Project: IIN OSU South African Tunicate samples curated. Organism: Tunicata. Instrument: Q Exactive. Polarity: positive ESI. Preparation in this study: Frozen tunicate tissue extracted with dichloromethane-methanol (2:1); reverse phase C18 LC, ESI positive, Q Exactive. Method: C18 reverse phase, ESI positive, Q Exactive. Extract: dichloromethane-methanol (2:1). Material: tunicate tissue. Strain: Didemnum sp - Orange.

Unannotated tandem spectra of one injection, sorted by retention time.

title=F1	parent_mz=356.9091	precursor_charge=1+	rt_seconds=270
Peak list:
    288.922 (324)
    220.934 (794)
    158.964 (45)
    90.977 (1000)

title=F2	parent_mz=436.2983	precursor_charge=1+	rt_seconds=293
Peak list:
    436.298 (1000)
    418.288 (17)
    295.183 (485)
    294.179 (228)
    160.112 (19)

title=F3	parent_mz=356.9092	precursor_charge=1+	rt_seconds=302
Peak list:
    288.922 (323)
    220.934 (730)
    158.964 (37)
    90.977 (1000)

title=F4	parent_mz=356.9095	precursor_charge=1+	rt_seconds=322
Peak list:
    288.922 (283)
    220.934 (724)
    158.964 (56)
    90.977 (1000)

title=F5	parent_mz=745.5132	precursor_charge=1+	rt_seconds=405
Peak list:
    625.471 (68)
    607.460 (60)
    415.236 (466)
    387.241 (152)
    369.230 (181)
    354.231 (28)
    339.223 (22)
    336.222 (53)
    331.215 (485)
    313.205 (1000)
    295.194 (179)
    184.073 (80)
    149.012 (28)
    131.001 (33)

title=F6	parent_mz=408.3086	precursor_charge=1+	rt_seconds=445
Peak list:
    266.173 (279)
    250.178 (1000)
    249.209 (72)
    221.175 (270)
    206.151 (139)
    192.135 (138)
    178.120 (164)
    164.104 (200)
    150.089 (180)
    136.073 (105)
    122.058 (81)
    108.041 (75)
    94.026 (426)
    81.019 (997)

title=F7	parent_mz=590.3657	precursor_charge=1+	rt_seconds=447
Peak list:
    590.366 (1000)
    530.341 (244)
    470.325 (89)
    446.846 (47)
    418.221 (99)
    414.259 (43)
    376.884 (40)
    358.197 (49)
    280.154 (133)
    269.703 (40)
    262.145 (66)
    244.133 (47)
    234.150 (110)
    216.138 (96)

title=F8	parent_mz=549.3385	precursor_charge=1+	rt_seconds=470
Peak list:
    549.339 (1000)
    508.544 (430)
    508.470 (38)
    489.318 (247)
    438.270 (24)
    437.212 (71)
    377.192 (67)
    225.075 (28)
    111.082 (22)

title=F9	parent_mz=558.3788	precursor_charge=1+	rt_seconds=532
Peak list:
    558.375 (1000)
    446.250 (211)
    334.123 (31)
    257.101 (65)
    251.966 (26)
    239.091 (148)
    225.075 (32)
    221.080 (31)
    197.081 (273)
    179.070 (111)
    175.075 (36)
    151.075 (50)
    135.080 (30)
    97.028 (43)

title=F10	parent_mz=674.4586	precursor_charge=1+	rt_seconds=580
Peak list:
    674.457 (1000)
    477.316 (76)
    471.556 (62)
    421.257 (178)
    391.282 (312)
    362.106 (65)
    335.219 (302)
    312.145 (84)
    299.222 (67)
    294.134 (234)
    293.170 (73)
    283.323 (65)
    246.839 (73)
    91.904 (93)

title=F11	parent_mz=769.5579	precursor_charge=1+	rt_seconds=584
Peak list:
    408.237 (394)
    352.175 (1000)
    334.164 (838)
    316.155 (219)
    306.170 (319)
    298.144 (47)
    288.159 (369)
    270.149 (214)
    261.148 (62)
    260.165 (157)
    243.138 (123)
    242.154 (223)
    101.071 (167)
    91.904 (62)

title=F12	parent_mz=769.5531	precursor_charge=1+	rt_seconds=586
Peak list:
    489.883 (60)
    408.237 (402)
    352.175 (1000)
    334.165 (925)
    316.154 (225)
    306.169 (276)
    298.142 (75)
    288.159 (370)
    270.148 (224)
    261.149 (64)
    260.164 (170)
    243.138 (58)
    242.154 (200)
    101.071 (388)

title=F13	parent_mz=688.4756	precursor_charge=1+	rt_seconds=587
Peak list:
    688.474 (1000)
    628.453 (160)
    576.351 (36)
    516.329 (88)
    404.202 (38)
    308.150 (125)
    290.139 (73)
    270.106 (50)
    269.102 (67)
    249.109 (29)
    244.133 (85)
    234.148 (46)
    217.121 (27)
    216.137 (53)

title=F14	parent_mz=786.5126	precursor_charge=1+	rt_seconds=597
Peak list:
    786.512 (1000)
    726.489 (206)
    614.370 (62)
    554.342 (113)
    442.223 (95)
    364.175 (91)
    346.163 (241)
    328.154 (68)
    318.170 (116)
    300.158 (226)
    282.148 (135)
    272.164 (107)
    254.154 (172)
    227.145 (68)

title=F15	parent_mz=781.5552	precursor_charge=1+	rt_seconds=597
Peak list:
    420.238 (376)
    402.231 (51)
    364.175 (861)
    346.165 (1000)
    328.154 (179)
    318.170 (331)
    300.159 (395)
    282.149 (252)
    273.149 (55)
    272.165 (187)
    256.170 (75)
    255.138 (112)
    254.153 (257)
    227.143 (78)

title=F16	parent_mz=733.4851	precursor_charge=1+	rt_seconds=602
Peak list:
    733.486 (1000)
    673.463 (196)
    613.442 (49)
    574.395 (48)
    561.341 (161)
    452.118 (48)
    449.215 (76)
    297.094 (51)
    273.756 (44)
    108.950 (36)
    76.888 (33)

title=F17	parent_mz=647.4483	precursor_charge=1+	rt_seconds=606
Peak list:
    647.448 (1000)
    601.315 (39)
    587.423 (164)
    535.325 (69)
    527.406 (119)
    523.599 (33)
    523.383 (30)
    341.965 (30)
    169.950 (28)

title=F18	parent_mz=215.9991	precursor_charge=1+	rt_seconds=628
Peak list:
    173.989 (655)
    87.977 (1000)

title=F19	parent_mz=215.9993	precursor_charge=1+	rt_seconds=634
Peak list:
    199.844 (21)
    173.989 (803)
    134.070 (26)
    87.977 (1000)

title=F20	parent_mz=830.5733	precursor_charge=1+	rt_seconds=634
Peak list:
    830.573 (1000)
    770.552 (167)
    658.425 (83)
    432.312 (70)
    345.172 (50)
    334.166 (115)
    316.154 (68)
    306.170 (65)
    288.158 (76)
    260.165 (108)
    185.785 (51)
    171.971 (53)
    91.905 (53)
    79.875 (51)

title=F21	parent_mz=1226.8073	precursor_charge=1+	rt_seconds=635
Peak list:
    527.304 (23)
    496.294 (22)
    471.234 (24)
    415.171 (27)
    259.169 (1000)
    256.899 (24)
    219.174 (152)
    219.102 (540)
    217.159 (45)
    203.107 (215)
    201.148 (20)
    163.112 (77)
    163.039 (302)
    91.902 (28)

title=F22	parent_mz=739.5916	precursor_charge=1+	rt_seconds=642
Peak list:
    326.160 (104)
    308.149 (1000)
    290.138 (206)
    280.154 (99)
    272.128 (60)
    262.143 (151)
    244.133 (300)
    234.149 (123)
    218.154 (31)
    217.122 (42)
    216.138 (156)
    207.139 (23)
    188.143 (29)
    174.127 (34)

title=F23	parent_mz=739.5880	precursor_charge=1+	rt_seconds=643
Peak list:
    438.283 (24)
    326.159 (118)
    308.149 (1000)
    290.138 (148)
    280.154 (87)
    272.128 (45)
    262.144 (163)
    244.133 (193)
    234.149 (93)
    218.153 (26)
    217.122 (38)
    216.138 (141)
    174.128 (36)
    161.059 (24)

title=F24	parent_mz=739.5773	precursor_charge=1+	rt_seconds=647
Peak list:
    575.430 (163)
    326.159 (62)
    308.149 (1000)
    290.139 (155)
    280.153 (105)
    272.128 (43)
    262.144 (190)
    246.148 (34)
    244.133 (160)
    234.150 (121)
    218.154 (74)
    217.122 (37)
    216.138 (116)
    101.071 (366)

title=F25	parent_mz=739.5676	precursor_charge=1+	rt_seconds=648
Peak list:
    739.563 (183)
    575.428 (286)
    391.281 (104)
    326.160 (47)
    308.149 (984)
    290.139 (130)
    280.154 (54)
    262.143 (226)
    244.132 (81)
    235.134 (48)
    234.149 (99)
    218.154 (74)
    216.138 (105)
    101.071 (1000)

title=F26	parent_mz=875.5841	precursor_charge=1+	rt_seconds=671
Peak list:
    875.584 (1000)
    815.566 (124)
    647.659 (52)
    323.839 (62)
    323.112 (263)
    305.102 (251)
    287.090 (81)
    277.106 (161)
    259.096 (309)
    241.086 (91)
    231.102 (99)

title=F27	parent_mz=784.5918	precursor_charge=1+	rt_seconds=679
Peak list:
    353.158 (347)
    297.096 (969)
    279.086 (1000)
    261.076 (58)
    251.091 (86)
    235.096 (831)
    233.080 (115)
    217.086 (78)
    215.070 (45)
    207.101 (368)
    205.086 (110)
    191.070 (50)
    189.091 (191)
    161.096 (72)

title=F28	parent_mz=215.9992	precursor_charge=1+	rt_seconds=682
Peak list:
    173.988 (624)
    87.977 (1000)

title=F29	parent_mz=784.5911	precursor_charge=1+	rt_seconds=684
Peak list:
    353.159 (259)
    297.096 (1000)
    279.086 (488)
    261.075 (134)
    251.091 (83)
    235.096 (221)
    233.080 (156)
    217.086 (94)
    215.070 (37)
    207.101 (257)
    205.086 (48)
    189.091 (128)
    187.075 (53)
    161.096 (73)

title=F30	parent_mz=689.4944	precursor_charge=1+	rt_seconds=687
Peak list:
    689.494 (1000)
    577.370 (204)
    465.245 (112)
    443.968 (33)
    298.329 (27)
    295.956 (27)
    163.047 (30)
    138.972 (29)
    91.902 (28)
    88.890 (25)

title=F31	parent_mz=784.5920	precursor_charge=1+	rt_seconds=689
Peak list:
    465.283 (36)
    409.223 (74)
    353.159 (132)
    297.096 (1000)
    279.086 (728)
    261.075 (277)
    251.091 (171)
    235.095 (42)
    233.081 (260)
    207.102 (72)
    205.085 (90)
    189.091 (60)
    187.076 (70)
    159.080 (42)

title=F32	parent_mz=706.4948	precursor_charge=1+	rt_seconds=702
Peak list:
    663.453 (415)
    607.391 (561)
    551.328 (506)
    495.265 (1000)
    439.203 (472)
    383.140 (255)
    327.079 (81)

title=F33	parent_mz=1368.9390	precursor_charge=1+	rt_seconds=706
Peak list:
    1341.134 (23)
    1184.787 (25)
    939.455 (29)
    663.453 (735)
    662.761 (25)
    607.391 (503)
    551.327 (484)
    495.265 (1000)
    439.203 (481)
    383.140 (178)
    358.124 (22)
    327.078 (45)
    291.970 (22)
    91.903 (34)

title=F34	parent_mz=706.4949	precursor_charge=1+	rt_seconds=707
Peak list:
    663.453 (387)
    607.390 (563)
    551.328 (512)
    495.265 (1000)
    439.203 (552)
    383.141 (283)
    327.078 (105)

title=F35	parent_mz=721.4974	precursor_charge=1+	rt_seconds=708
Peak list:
    714.123 (59)
    679.400 (60)
    397.275 (1000)
    227.287 (57)

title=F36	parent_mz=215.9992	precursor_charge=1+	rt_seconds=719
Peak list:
    174.103 (22)
    173.988 (676)
    87.977 (1000)

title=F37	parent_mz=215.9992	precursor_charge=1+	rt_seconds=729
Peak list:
    199.098 (22)
    173.988 (610)
    87.977 (1000)

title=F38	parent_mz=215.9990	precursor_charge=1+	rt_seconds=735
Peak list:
    175.098 (22)
    173.988 (559)
    87.977 (1000)

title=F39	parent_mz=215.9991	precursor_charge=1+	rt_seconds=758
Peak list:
    173.988 (655)
    87.977 (1000)

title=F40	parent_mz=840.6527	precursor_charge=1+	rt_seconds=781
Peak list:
    297.096 (1000)
    279.086 (539)
    261.075 (106)
    251.092 (64)
    235.118 (53)
    235.096 (385)
    233.080 (110)
    217.086 (78)
    207.102 (292)
    205.086 (70)
    189.091 (161)
    187.076 (67)
    161.096 (75)
    145.064 (48)

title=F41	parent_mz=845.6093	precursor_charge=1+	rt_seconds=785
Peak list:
    845.609 (1000)
    785.581 (44)
    733.484 (53)
    673.465 (59)
    449.218 (44)
    340.169 (49)
    297.097 (118)
    279.086 (148)
    261.077 (81)
    251.091 (58)
    235.095 (54)
    233.081 (98)
    207.101 (100)
    189.091 (59)

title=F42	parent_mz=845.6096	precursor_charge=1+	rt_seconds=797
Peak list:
    845.610 (1000)
    785.584 (119)
    673.454 (93)
    466.185 (65)
    297.095 (284)
    279.086 (534)
    261.076 (198)
    251.091 (179)
    244.110 (70)
    233.080 (319)
    211.228 (55)
    205.086 (104)

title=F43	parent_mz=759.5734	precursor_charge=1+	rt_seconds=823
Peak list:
    759.574 (1000)
    649.897 (55)
    647.447 (106)
    535.327 (74)
    356.749 (49)
    184.073 (122)
    178.008 (48)
    122.065 (50)
    91.906 (67)
